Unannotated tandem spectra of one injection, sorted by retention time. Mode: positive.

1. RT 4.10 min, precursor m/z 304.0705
256.086|34 210.100|12 151.992|7 151.003|7 149.996|100 132.976|17 106.005|6 104.009|47 85.066|16 81.035|6

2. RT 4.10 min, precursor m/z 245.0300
245.031|100 189.933|9 180.017|7 163.993|12 161.992|9 161.897|7 154.010|23 120.031|26 102.014|9 98.020|32

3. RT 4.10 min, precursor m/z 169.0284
169.029|100 166.974|13 165.992|8 162.947|8 161.196|8 152.012|8 130.011|10 125.017|19 98.020|16 84.042|9

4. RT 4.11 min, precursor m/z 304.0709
256.088|21 211.059|6 151.993|7 150.999|7 149.997|100 132.979|5 104.011|27 95.046|16 85.064|6 84.008|5

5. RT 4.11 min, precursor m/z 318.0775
200.019|4 195.033|4 167.019|14 166.019|76 135.061|9 130.980|4 121.035|8 120.032|100 84.045|4 83.052|5

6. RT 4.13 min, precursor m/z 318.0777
288.984|4 211.057|4 167.024|4 166.019|100 135.061|12 121.033|6 120.032|44 110.025|3 107.044|3 83.045|6

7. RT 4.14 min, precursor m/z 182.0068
182.009|100 164.004|11 155.055|26 153.077|27 151.977|10 135.035|18 132.017|8 128.036|9 127.069|8 110.026|7

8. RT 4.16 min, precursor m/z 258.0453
258.044|100 213.064|4 212.056|15 170.028|9 157.021|3 156.017|20 144.023|12 143.014|13 128.012|3 116.015|4

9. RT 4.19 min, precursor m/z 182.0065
182.007|100 168.984|15 156.069|17 156.003|23 155.053|16 153.077|31 137.033|15 125.008|14 123.039|17 86.071|19

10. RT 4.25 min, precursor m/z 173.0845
173.084|100 164.007|12 143.024|11 117.044|23 108.876|11 103.034|67 101.018|31 89.024|65 85.067|16 81.035|20

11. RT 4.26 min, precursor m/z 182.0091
182.010|100 165.040|13 164.011|15 157.993|15 155.055|30 153.078|33 138.011|18 135.038|15 123.040|14 87.024|15

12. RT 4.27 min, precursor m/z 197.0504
197.050|100 178.037|2 174.909|2 169.068|12 154.014|7 141.084|3 124.063|3 108.044|1 100.036|5 98.021|6

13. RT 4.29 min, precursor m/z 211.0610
211.061|100 183.077|9 155.093|1 154.009|2 138.070|3 135.052|1 114.048|1 98.020|3 87.065|1 86.062|11

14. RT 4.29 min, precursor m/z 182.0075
182.011|100 165.038|19 164.012|18 155.056|15 153.077|45 134.023|11 123.043|10 121.025|20 95.044|11 92.983|10

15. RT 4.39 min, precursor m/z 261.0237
261.024|100 250.013|13 248.986|20 241.026|13 220.946|12 157.083|13 156.019|13 137.018|24 136.023|44 134.917|12

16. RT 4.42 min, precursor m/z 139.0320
139.031|100 136.987|7 124.012|3 121.027|75 112.029|4 109.034|6 109.016|5 105.018|6 96.033|6

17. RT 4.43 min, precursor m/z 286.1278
286.125|2 244.045|3 240.145|5 156.089|4 155.083|12 133.054|13 132.051|100 87.066|4 86.062|75 81.039|5

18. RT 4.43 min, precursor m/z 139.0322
139.032|100 123.998|5 121.029|14 119.994|4 111.025|2 110.039|3 109.032|19 108.025|6

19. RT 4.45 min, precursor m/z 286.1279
240.139|4 156.086|4 155.083|19 133.051|6 132.051|100 95.048|4 87.065|4 86.062|59 85.068|7 81.037|4

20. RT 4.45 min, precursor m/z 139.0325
139.032|100 121.031|13 119.998|8 115.996|4 111.045|5 109.032|18 98.955|3 97.028|4 95.019|2 79.021|3

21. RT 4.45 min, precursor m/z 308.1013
308.101|100 304.989|9 283.034|7 223.969|9 223.034|6 187.975|8 184.939|6 184.866|7 117.008|7 86.063|6

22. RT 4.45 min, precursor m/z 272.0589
272.057|100 257.067|19 211.063|31 170.033|22 163.033|17 160.040|18 158.032|32 157.027|27 156.024|29 99.949|15

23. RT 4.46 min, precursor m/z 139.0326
139.034|100 134.956|5 121.030|25 115.964|7 109.027|7 100.898|6 94.029|8 83.050|7

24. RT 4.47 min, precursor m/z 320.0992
316.982|4 167.024|13 166.022|82 155.081|4 130.997|3 121.035|8 120.034|100 103.016|3 85.064|3 81.037|4

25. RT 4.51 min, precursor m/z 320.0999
279.894|4 261.220|4 167.025|10 166.022|100 155.083|12 149.000|9 128.905|4 121.035|4 120.033|96 95.050|6

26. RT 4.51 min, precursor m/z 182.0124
182.011|100 167.013|11 164.007|13 155.054|12 153.089|9 131.947|9 121.029|9 110.031|13 97.035|10 84.926|11

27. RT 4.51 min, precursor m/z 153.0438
153.043|100 136.033|14 135.979|5 135.041|10 127.059|5 123.042|24 108.041|6

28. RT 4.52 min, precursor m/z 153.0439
153.044|100 147.979|7 139.983|13 135.061|14 135.039|39 135.000|9 134.008|13 126.009|8 96.022|5 85.047|7

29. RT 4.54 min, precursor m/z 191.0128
191.013|100 188.996|58 186.986|8 175.993|9 167.910|8 165.002|26 152.006|9 146.000|8 121.907|6 98.939|12

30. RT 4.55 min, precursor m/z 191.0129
191.012|100 186.986|6 153.007|7 150.041|11 148.957|7 140.049|8 129.980|7 122.991|10 97.047|7 84.991|8

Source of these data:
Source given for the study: Escherichia coli
Acquired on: maXis 4G
Medium: tryptic soy broth
Material: culture supernatant
Extract: solid-phase extraction, methanol eluate
Data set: AMG Bloom Attack
Keywords: bacteria, cultures, bloom
MassIVE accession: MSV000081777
